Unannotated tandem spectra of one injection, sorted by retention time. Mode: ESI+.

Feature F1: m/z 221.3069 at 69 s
[111.129,1.00]|[112.052,0.14]|[121.996,0.23]|[135.022,0.13]|[137.127,0.43]|[139.015,0.14]|[140.053,0.22]|[141.022,0.15]|[149.053,0.19]|[151.053,0.25]|[153.083,0.14]|[158.993,0.31]|[159.204,0.53]|[161.147,0.25]|[164.991,0.56]|[177.115,0.19]|[183.053,0.23]|[191.099,0.37]|[193.105,0.57]|[201.074,0.69]|[201.866,0.14]|[202.993,0.51]

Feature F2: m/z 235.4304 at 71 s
[107.129,0.07]|[111.069,0.12]|[119.136,0.20]|[132.975,0.08]|[135.071,0.20]|[153.040,0.58]|[155.006,0.10]|[157.050,0.19]|[159.164,0.05]|[171.141,0.26]|[173.132,0.11]|[175.134,0.22]|[179.067,0.42]|[185.068,0.07]|[189.098,0.33]|[191.147,0.06]|[192.102,0.06]|[193.032,0.20]|[199.033,0.19]|[207.142,0.05]|[217.045,1.00]|[219.017,0.06]

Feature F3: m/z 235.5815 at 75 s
[119.116,0.30]|[123.036,0.09]|[129.157,0.07]|[133.056,0.14]|[147.027,0.07]|[153.016,0.56]|[157.136,0.39]|[159.124,0.12]|[167.001,0.10]|[171.112,0.11]|[173.023,0.07]|[175.081,0.36]|[179.013,0.44]|[181.026,0.12]|[189.085,0.33]|[192.101,0.16]|[193.052,0.25]|[199.055,0.22]|[203.055,0.14]|[204.991,0.13]|[215.949,0.07]|[217.074,1.00]

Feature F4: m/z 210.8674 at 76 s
[102.991,0.11]|[112.934,0.04]|[117.084,0.04]|[121.006,0.04]|[123.140,0.11]|[128.935,0.09]|[135.178,0.05]|[136.137,0.02]|[138.991,0.02]|[147.102,0.08]|[149.040,0.10]|[150.959,0.02]|[163.013,0.06]|[165.026,0.08]|[167.076,0.08]|[168.928,0.03]|[177.111,0.12]|[179.115,0.06]|[191.060,1.00]|[191.866,0.03]|[192.928,0.16]|[194.021,0.03]

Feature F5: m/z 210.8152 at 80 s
[103.048,0.23]|[104.990,0.07]|[111.116,0.05]|[123.062,0.18]|[123.951,0.04]|[129.052,0.10]|[130.928,0.07]|[133.053,0.13]|[135.180,0.18]|[148.998,0.09]|[163.066,0.74]|[165.208,0.12]|[166.993,0.15]|[167.928,0.38]|[169.084,0.10]|[174.906,0.23]|[176.870,0.15]|[177.105,0.11]|[181.084,0.15]|[191.040,1.00]|[191.954,0.26]|[193.117,0.05]

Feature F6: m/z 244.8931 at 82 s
[118.137,0.10]|[120.103,1.00]|[130.023,0.11]|[131.004,0.13]|[133.084,0.09]|[173.026,0.14]|[174.960,0.08]|[184.990,0.11]|[186.206,0.86]|[187.124,0.13]|[187.990,0.18]|[199.051,0.11]|[199.246,0.10]|[200.209,0.12]|[208.053,0.09]|[217.038,0.46]|[219.938,0.09]|[224.955,0.23]|[226.129,0.17]|[227.008,0.13]|[228.068,0.17]|[230.898,0.31]

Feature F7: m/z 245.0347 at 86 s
[111.995,0.17]|[120.140,0.40]|[147.150,0.10]|[164.991,0.19]|[169.981,0.28]|[172.053,0.09]|[181.118,0.09]|[184.022,0.11]|[186.179,1.00]|[189.146,0.09]|[199.011,0.08]|[200.177,0.37]|[201.135,0.32]|[203.052,0.08]|[203.780,0.13]|[216.139,0.16]|[217.084,0.68]|[220.837,0.08]|[221.857,0.12]|[225.025,0.12]|[227.928,0.08]|[239.115,0.09]

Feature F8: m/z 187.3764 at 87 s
[114.982,0.47]|[140.991,0.37]|[143.052,0.14]|[144.119,0.49]|[157.116,0.26]|[158.084,0.73]|[161.866,0.38]|[167.073,1.00]|[171.053,0.23]

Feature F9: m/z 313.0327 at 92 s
[103.116,0.28]|[133.117,0.26]|[139.061,0.40]|[165.178,0.35]|[189.022,0.29]|[190.952,0.50]|[219.185,0.32]|[231.056,0.30]|[237.245,0.46]|[251.991,0.38]|[257.138,0.36]|[265.945,0.35]|[266.955,0.56]|[269.024,0.69]|[270.048,0.42]|[276.894,0.32]|[283.143,0.26]|[293.084,1.00]|[293.956,0.78]|[294.922,0.30]|[295.186,0.54]|[307.865,0.30]

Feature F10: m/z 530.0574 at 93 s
[275.065,0.12]|[414.952,0.36]|[415.900,0.17]|[438.944,0.14]|[454.060,0.18]|[454.988,0.40]|[456.026,0.11]|[459.023,0.12]|[463.022,0.10]|[467.923,0.15]|[469.113,0.15]|[470.190,0.10]|[472.004,0.32]|[479.047,0.18]|[480.934,0.11]|[486.389,0.12]|[493.996,0.28]|[494.932,0.16]|[511.147,0.22]|[512.058,0.43]|[512.997,1.00]|[513.974,0.27]

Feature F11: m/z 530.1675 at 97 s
[275.079,0.16]|[291.130,0.12]|[377.099,0.12]|[414.932,0.45]|[415.931,0.16]|[454.072,0.17]|[455.024,0.56]|[455.997,0.12]|[457.204,0.11]|[470.144,0.13]|[472.022,0.24]|[472.969,0.22]|[478.957,0.32]|[480.912,0.15]|[492.982,0.14]|[493.978,0.32]|[494.986,0.29]|[510.968,0.17]|[512.036,0.51]|[513.040,1.00]|[513.889,0.27]|[523.991,0.16]

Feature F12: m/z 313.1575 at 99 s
[109.132,0.39]|[111.079,0.39]|[137.085,0.42]|[153.032,0.59]|[177.111,1.00]|[194.834,0.52]|[198.948,0.57]|[237.129,0.56]|[239.061,0.39]|[240.088,0.64]|[253.160,0.99]|[253.944,0.53]|[255.829,0.42]|[266.910,0.58]|[270.972,0.40]|[277.108,0.44]|[283.300,0.42]|[286.007,0.69]|[293.121,0.70]|[294.035,0.71]|[294.983,0.83]|[303.084,0.50]

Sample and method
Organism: Fungi
Instrument: amaZon X
Preparation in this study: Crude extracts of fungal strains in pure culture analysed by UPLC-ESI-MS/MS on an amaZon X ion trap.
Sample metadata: method: UPLC-ESI-MS/MS, amaZon X; material: crude extract of pure fungal culture; setting: root endosphere isolate
Title: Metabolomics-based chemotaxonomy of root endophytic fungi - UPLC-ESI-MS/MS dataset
